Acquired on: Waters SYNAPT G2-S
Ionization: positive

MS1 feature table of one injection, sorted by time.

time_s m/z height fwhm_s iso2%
557 441.300 5.0e2 25 -
557 361.146 4.5e2 76 -
557 196.035 4.1e2 68 -
557 559.093 4.0e2 15 -
557 235.206 3.6e2 76 -
557 398.240 3.2e2 36 -
557 605.387 2.8e2 48 -
557 151.097 2.7e2 76 -
557 258.821 2.7e2 48 -
557 146.082 2.5e2 64 -
557 405.170 2.4e2 33 -
557 180.113 2.4e2 36 -
561 333.277 2.4e3 15 -
561 350.084 2.3e3 33 -
561 536.163 1.5e3 15 -
561 541.118 1.1e3 23 -
561 224.029 8.4e2 136 -
561 233.078 8.3e2 40 -
561 236.167 8.2e2 101 -
561 164.930 7.8e2 60 -
561 234.981 6.9e2 44 -
561 393.296 6.0e2 28 -
561 205.068 5.9e2 33 -
561 557.091 5.5e2 28 -
561 185.889 5.2e2 56 -
561 622.469 5.0e2 23 -
561 186.912 4.7e2 28 -
561 261.146 4.6e2 36 -
561 427.206 4.6e2 28 -
561 329.246 4.5e2 17 -
561 262.113 4.2e2 76 -
561 110.060 4.1e2 69 -
561 359.198 4.0e2 20 -
561 200.238 3.8e2 51 -
561 249.108 3.8e2 28 -
561 284.294 3.7e2 25 -
561 351.251 3.6e2 23 -
561 339.159 3.3e2 36 -
561 258.277 3.3e2 25 -
561 634.876 3.2e2 35 -
